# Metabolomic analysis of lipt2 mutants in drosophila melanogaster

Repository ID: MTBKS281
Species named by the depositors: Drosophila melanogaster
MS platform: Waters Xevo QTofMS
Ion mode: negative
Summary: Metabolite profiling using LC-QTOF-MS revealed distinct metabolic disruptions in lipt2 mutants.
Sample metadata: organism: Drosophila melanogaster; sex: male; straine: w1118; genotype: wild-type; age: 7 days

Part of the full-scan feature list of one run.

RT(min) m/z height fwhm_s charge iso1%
5.84 117.017 2.6e3 9 1 6
5.84 99.007 8.1e1 9 - -
5.85 73.029 3.1e2 9 - -
5.89 362.051 1.1e2 5 - -
5.97 347.039 1.2e2 5 - -
6.10 100.933 4.1e1 24 - -
6.15 217.003 6.7e1 19 - -
6.16 142.974 8.9e1 202 - -
6.19 134.893 4.0e1 23 - -
6.23 130.944 5.0e1 21 - -
6.24 190.016 4.0e1 11 1 10
6.32 112.039 7.2e1 40 - -
6.32 190.017 4.2e1 6 - -
6.34 662.103 3.6e2 6 1 27
6.34 736.031 5.3e1 6 - -
6.36 540.054 1.3e2 6 1 22
6.36 698.082 6.8e1 7 1 24
6.36 700.068 3.8e1 6 1 29
6.37 760.074 3.9e1 7 1 21
6.45 100.933 3.8e1 8 - -
6.46 117.017 7.6e1 6 - -
6.47 217.005 5.8e1 8 - -
6.55 133.012 2.8e3 6 1 6
6.55 115.002 5.0e2 6 1 6
6.55 195.810 4.3e1 8 - -
6.57 133.216 8.6e1 3 - -
6.57 71.014 4.4e1 7 - -
6.62 194.081 1.1e2 8 - -
6.65 192.063 1.2e2 8 - -
6.65 230.055 5.7e1 8 - -
6.66 197.808 5.3e1 13 - -
6.67 217.005 4.7e1 5 - -
6.71 122.025 4.2e1 8 - -
6.73 147.028 1.3e3 6 1 6
6.73 129.018 4.3e2 7 1 7
6.81 217.003 5.5e1 41 - -
6.82 127.000 7.1e1 20 - -
6.83 197.808 5.1e1 6 - -
6.83 195.809 3.9e1 8 - -
6.86 184.059 4.4e1 8 - -
6.88 100.935 4.1e1 11 1 15
6.89 184.063 4.8e1 11 - -
6.92 161.045 1.1e2 5 - -
6.94 346.054 2.3e3 6 1 15
6.94 693.118 5.1e2 4 1 23
6.94 731.073 1.2e2 4 1 27
6.94 444.035 1.1e2 7 1 16
6.94 131.035 4.7e1 6 - -
6.95 419.989 6.6e1 7 - -
6.97 428.061 3.8e1 8 - -
7.07 184.059 5.1e1 16 - -
7.09 158.989 4.0e1 59 - -
7.17 174.039 9.8e2 6 1 9
7.17 114.019 4.5e1 6 - -
7.28 130.945 4.7e1 16 - -
7.34 217.002 5.6e1 13 - -
7.36 188.054 1.8e2 5 - -
7.37 182.970 5.0e1 6 - -
7.38 145.013 9.5e2 5 1 6
7.38 101.024 4.6e2 5 1 6
7.41 112.985 5.1e1 7 - -
7.45 218.102 5.8e2 6 1 12
7.46 254.080 1.1e2 6 - -
7.51 115.003 5.3e2 6 1 6
7.52 70.947 4.5e1 72 - -
7.52 71.014 4.5e1 5 - -
7.55 217.005 5.7e1 7 - -
7.55 100.933 4.6e1 68 - -
7.62 142.973 9.1e1 7 - -
7.73 217.005 6.2e1 6 - -
7.83 96.960 2.1e2 5 - -
7.83 338.989 5.1e1 6 - -
7.84 134.894 6.8e1 7 1 18
7.84 87.045 5.4e1 7 - -
7.84 131.034 4.0e1 6 - -
7.87 688.056 1.6e2 5 - -
7.87 726.022 3.9e1 7 - -
7.88 726.013 4.3e1 4 - -
7.88 197.809 3.8e1 12 - -
7.90 197.806 4.1e1 8 - -
7.95 217.007 7.5e1 22 - -
8.00 217.001 4.3e1 9 - -
8.01 191.091 5.0e1 13 - -
8.02 227.032 5.5e1 4 - -
8.05 130.944 4.7e1 43 - -
8.06 173.044 4.3e1 4 - -
8.07 127.000 7.2e1 52 - -
8.08 158.989 4.1e1 23 - -
8.11 197.809 5.0e1 13 - -
8.11 195.809 4.2e1 8 - -
8.12 191.020 4.0e1 10 - -
8.13 190.051 6.8e1 5 - -
8.13 313.100 4.4e1 5 - -
8.22 565.049 2.3e2 6 1 17
8.22 603.011 6.9e1 5 - -
8.25 129.019 4.6e2 6 1 6
8.25 85.030 1.6e2 6 - -
8.25 603.001 5.5e1 8 - -
8.32 217.004 5.7e1 6 - -
8.35 606.075 2.7e2 4 1 27
8.43 158.988 4.5e1 14 - -
8.54 169.051 9.8e1 24 - -
8.62 158.990 4.7e1 38 - -
8.67 742.071 5.2e1 5 - -
8.72 191.091 3.9e1 20 - -
8.79 130.945 5.0e1 44 - -
8.84 247.040 7.5e1 7 - -
8.97 158.992 4.1e1 6 - -
9.03 132.947 4.0e1 59 - -
9.07 100.934 4.1e1 52 - -
9.16 217.008 4.6e1 6 - -
9.27 217.002 5.7e1 8 - -
9.41 426.022 1.0e3 5 1 14
9.41 134.896 5.8e1 5 - -
9.41 448.001 4.2e1 7 - -
9.42 70.948 5.3e1 19 - -
9.42 72.945 4.8e1 19 - -
9.42 155.071 4.6e1 21 - -
9.42 499.949 3.8e1 6 1 18
9.52 217.003 4.4e1 6 - -
9.59 158.990 4.7e1 34 - -
9.81 143.034 1.3e2 11 - -
9.82 99.045 4.0e1 15 - -
9.90 130.942 4.2e1 6 - -
9.98 129.092 7.3e1 9 - -
10.01 158.991 5.1e1 26 - -
10.07 462.068 8.4e1 5 - -
10.15 132.947 3.9e1 15 - -
10.28 158.989 4.4e1 15 - -
10.38 154.086 5.7e1 18 - -
10.66 158.991 5.0e1 49 - -
10.67 175.096 7.4e1 11 - -
10.68 175.098 6.5e1 13 - -
10.81 130.945 3.8e1 24 - -
10.92 228.125 4.8e1 4 - -
10.93 165.019 1.2e2 6 - -
10.93 272.113 4.4e1 5 - -
11.02 238.890 1.1e2 4 - -
11.10 155.071 2.7e2 11 - -
11.10 111.082 1.1e2 10 - -
11.10 280.133 8.1e1 9 - -
11.10 244.156 5.7e1 10 - -
11.38 129.057 4.0e1 5 - -
11.44 170.083 1.2e2 6 - -
11.45 157.087 2.9e2 8 1 14
11.47 100.934 4.6e1 88 - -
11.50 197.808 1.1e2 6 - -
11.51 505.987 3.6e2 4 1 16
11.51 543.944 9.6e1 5 - -
11.51 195.811 8.8e1 7 - -
11.51 199.807 5.8e1 6 - -
11.51 72.945 4.4e1 74 - -
11.57 155.073 3.8e1 10 - -
11.72 170.082 7.6e1 4 - -
11.84 156.991 4.8e2 432 - -
11.92 203.128 1.5e2 4 - -
12.00 181.071 4.5e1 73 - -
12.09 132.946 3.9e1 25 - -
12.12 288.108 6.4e1 4 - -
12.13 170.082 9.8e1 5 - -
12.13 158.990 4.7e1 29 - -
12.14 142.975 1.2e2 335 - -
12.17 192.064 4.4e1 5 - -
12.24 158.988 5.2e1 13 - -
12.26 157.996 3.8e1 14 - -
12.38 198.113 4.4e1 6 - -
12.58 135.045 4.3e2 5 1 11
12.62 158.991 5.5e1 8 - -
12.70 101.025 5.7e1 4 - -
12.72 272.116 4.8e1 3 - -
12.73 181.070 4.4e1 31 - -
12.74 230.140 5.7e1 4 - -
12.75 155.070 5.4e1 6 - -
12.81 242.137 5.3e1 5 - -
12.91 128.959 4.2e1 62 - -
13.07 186.113 4.3e1 4 - -
13.14 171.103 8.1e1 4 - -
13.17 168.990 4.5e2 5 - -
13.17 212.979 4.3e2 5 1 7
13.35 181.072 4.1e1 68 - -
13.38 163.076 2.5e2 6 1 11
13.45 158.987 4.1e1 6 - -
13.47 159.102 2.4e2 4 - -
13.51 229.146 6.5e1 4 - -
13.53 142.975 1.3e2 46 - -
13.56 191.034 3.8e1 4 - -
13.65 158.990 4.9e1 69 - -
13.72 217.045 4.2e1 4 - -
13.74 59.015 1.9e2 649 - -
13.79 141.017 4.2e2 294 - -
13.81 130.944 4.1e1 9 - -
13.85 127.001 1.3e2 172 - -
14.01 373.264 6.6e1 4 - -
14.01 397.308 5.5e1 9 - -
14.01 383.296 4.3e1 7 1 32
14.02 274.165 4.1e1 4 - -
14.03 153.055 5.8e1 5 1 12
14.03 264.140 5.6e1 3 - -
14.03 288.183 4.5e1 4 - -
14.05 156.105 4.5e1 5 - -
14.06 373.260 5.3e1 4 - -
14.08 100.935 5.2e1 22 - -
14.19 435.102 7.7e1 6 - -
14.21 218.984 1.0e2 4 - -
14.21 230.141 4.6e1 4 - -
14.24 112.986 4.9e1 125 - -
14.26 198.150 6.2e1 4 - -
14.27 242.142 1.0e2 6 1 17
14.29 226.145 3.9e2 4 - -
14.29 159.045 1.7e2 6 1 12
14.29 73.030 1.0e2 4 - -
14.29 101.024 6.3e1 4 - -
14.31 267.101 2.2e2 5 - -
14.33 100.933 5.5e1 3 - -
14.35 241.152 4.6e1 6 - -
14.36 240.160 9.0e1 3 - -
14.36 182.990 3.8e1 17 - -
14.42 156.103 4.3e1 6 - -
14.45 208.103 1.3e2 3 - -
14.45 318.907 1.2e2 3 - -
14.45 70.948 8.9e1 46 - -
14.45 200.101 5.7e1 13 - -
14.47 316.908 9.5e1 3 - -
14.47 254.177 8.7e1 3 - -
14.47 320.902 6.5e1 3 - -
14.48 217.049 1.1e2 17 - -
14.48 72.945 7.3e1 46 - -
14.48 236.083 6.2e1 4 - -
14.51 253.145 2.2e2 3 - -
14.51 289.124 6.9e1 3 - -
14.52 100.933 6.2e1 9 - -
14.52 226.142 4.7e1 10 - -
14.54 269.143 4.6e1 6 - -
14.56 187.134 1.6e3 4 - -
14.56 141.092 1.1e3 4 1 11
14.56 501.067 5.5e1 4 - -
14.57 143.108 8.2e2 4 1 11
14.58 300.183 1.6e2 4 - -
14.58 272.188 7.1e1 4 - -
14.58 318.980 4.3e1 4 - -
14.59 215.165 7.1e1 4 - -
14.61 127.002 6.1e1 32 - -
14.61 200.096 5.3e1 11 - -
14.62 349.191 1.0e2 4 - -
14.63 329.232 1.5e2 4 - -
14.63 365.211 9.6e1 5 1 17
14.64 293.176 6.0e2 3 1 22
14.64 329.153 2.7e2 3 - -
14.65 309.174 1.1e2 6 - -
14.65 331.149 9.9e1 4 - -
14.65 239.062 9.9e1 4 - -
14.66 241.145 6.6e1 4 - -
14.66 511.098 4.6e1 4 - -
14.68 193.088 2.1e2 4 1 13
14.68 412.967 9.4e1 4 - -
14.70 326.199 3.3e2 3 - -
14.71 211.134 1.0e2 4 - -
14.72 213.150 5.1e2 3 1 12
14.72 449.152 1.6e2 6 1 23
14.72 565.076 1.2e2 6 - -
14.72 473.223 6.5e1 6 - -
14.72 215.162 5.5e1 4 - -
14.72 567.077 5.3e1 3 - -
14.72 575.116 4.2e1 8 - -
14.75 462.964 4.7e1 3 - -
14.76 277.146 1.8e2 3 - -
14.77 565.320 5.2e1 4 - -
14.77 241.180 5.1e1 6 - -
14.78 328.212 4.0e3 4 1 22
14.78 157.123 2.2e2 4 1 15
14.78 330.225 1.4e2 4 - -
14.78 658.439 9.1e1 3 - -
14.78 287.223 8.3e1 4 - -
14.78 429.141 5.1e1 3 - -
14.78 505.310 4.9e1 3 - -
14.78 364.194 4.5e1 4 - -
14.79 371.244 1.5e2 3 - -
14.79 314.201 1.3e2 3 - -
14.79 297.218 5.7e1 8 - -
14.80 215.166 7.8e1 4 - -
14.82 473.218 4.6e2 4 - -
14.82 249.149 1.8e2 4 1 16
14.82 243.197 1.1e2 4 - -
14.82 277.179 1.1e2 2 - -
14.82 136.894 5.7e1 5 - -
14.83 459.204 2.4e2 4 1 28
14.83 286.203 1.4e2 4 - -
14.83 449.177 8.8e1 4 - -
14.83 323.219 5.0e1 4 - -
14.84 354.230 8.3e2 4 1 24
14.84 420.294 4.4e1 4 - -
14.85 292.173 4.5e1 4 - -
14.85 127.004 4.1e1 6 - -
14.86 421.156 2.8e2 4 - -
14.86 256.193 1.5e2 4 - -
14.86 445.204 9.3e1 4 - -
14.87 423.152 9.9e1 4 - -
14.87 285.207 3.9e1 8 - -
14.89 269.213 5.5e2 3 1 23
14.89 305.189 7.5e1 3 - -
14.90 265.149 6.3e2 3 1 12
14.90 171.139 4.7e2 5 1 12
14.90 325.239 1.3e2 5 - -
14.92 356.245 8.6e2 3 - -
14.93 220.084 6.7e2 6 1 13
14.93 315.256 1.8e2 2 - -
14.93 351.234 1.4e2 2 - -
14.94 417.227 9.2e1 4 - -
14.94 420.289 6.8e1 4 - -
14.96 382.261 3.7e2 3 1 27
14.96 459.331 4.2e1 8 - -
14.96 310.180 3.9e1 3 - -
14.97 569.274 7.0e2 3 1 31
14.97 494.253 1.8e2 3 - -
14.98 197.154 4.3e2 3 1 15
14.98 408.278 4.2e2 3 1 42
14.98 353.201 1.9e2 3 - -
14.98 295.229 1.6e2 6 - -
14.98 311.171 1.5e2 6 - -
14.98 357.265 8.3e1 3 - -
14.98 686.483 6.5e1 14 - -
14.98 271.225 6.2e1 5 - -
14.98 185.153 6.1e1 6 - -
14.98 200.861 4.4e1 4 - -
14.99 422.229 1.4e2 4 1 42
14.99 788.545 4.1e1 14 - -
15.00 595.289 4.7e2 4 1 34
15.00 293.183 2.0e2 4 - -
15.00 335.212 1.5e2 4 - -
15.00 269.211 1.1e2 6 - -
15.01 520.269 2.1e2 4 1 20
15.01 299.236 6.0e1 4 - -
15.01 507.277 6.0e1 6 - -
15.01 774.530 4.9e1 10 1 52
15.01 441.250 4.8e1 3 - -
15.03 221.155 8.7e1 3 - -
15.03 291.201 4.0e1 6 - -
15.04 383.291 1.1e3 4 - -
15.04 397.308 1.1e3 4 1 24
15.04 223.172 8.8e1 4 - -
15.05 373.264 1.2e3 4 1 23
15.06 537.467 4.9e2 3 1 37
15.06 337.208 1.8e2 4 - -
15.06 410.290 1.8e2 6 - -
15.06 597.307 1.6e2 5 - -
15.06 401.142 9.2e1 6 - -
15.06 403.140 9.2e1 4 - -
15.07 199.170 9.8e3 3 - -
15.07 439.116 1.1e2 6 1 40
15.07 523.289 8.8e1 3 - -
15.07 333.221 8.2e1 5 - -
15.07 245.176 7.4e1 4 - -
15.07 202.097 7.2e1 15 - -
15.07 496.305 5.1e1 5 - -
15.08 673.398 6.6e1 7 1 66
15.08 505.327 5.6e1 4 - -
15.08 438.125 4.7e1 4 - -
15.10 250.146 1.6e2 4 - -
15.10 297.245 8.4e1 11 - -
15.11 321.216 5.2e1 5 - -
15.11 392.288 4.4e1 14 - -
15.12 225.185 2.6e3 4 1 16
15.12 205.159 5.8e2 3 - -
15.12 213.187 1.9e2 5 - -
15.12 219.047 5.2e1 13 - -
15.13 132.870 1.9e2 4 - -
15.13 543.427 4.4e1 7 - -
15.14 450.264 4.1e2 4 1 27
15.14 528.288 4.2e1 4 - -
15.14 181.071 3.9e1 17 - -
15.15 538.316 1.6e2 4 1 32
15.15 552.331 1.5e2 4 1 25
15.17 251.202 2.0e2 3 1 20
15.17 377.274 1.1e2 20 - -
15.18 239.202 2.2e2 5 - -
15.19 299.257 3.9e1 3 - -
15.20 476.279 3.6e2 4 1 29
15.20 564.332 1.0e2 3 1 40
15.21 273.210 1.8e2 3 - -
15.21 578.350 7.8e1 5 - -
15.21 405.300 4.2e1 9 - -
15.22 227.202 1.2e4 4 1 6
15.22 277.218 2.0e3 4 1 23
15.22 171.103 6.8e1 4 - -
15.24 481.427 2.0e2 3 - -
15.24 460.331 4.0e1 9 - -
15.25 674.410 1.1e2 12 - -
15.25 712.497 7.2e1 8 - -
15.25 220.086 6.9e1 13 - -
15.26 253.217 1.7e4 3 1 18
15.26 507.444 1.0e3 3 1 37
15.26 561.455 7.7e2 3 - -
15.26 289.196 2.4e2 4 - -
15.26 217.049 2.2e2 15 - -
15.26 673.397 1.8e2 17 1 68
15.26 381.264 1.2e2 6 - -
15.26 368.250 9.4e1 12 - -
15.26 98.941 7.4e1 19 - -
15.26 797.598 6.6e1 8 - -
15.26 339.216 6.5e1 7 - -
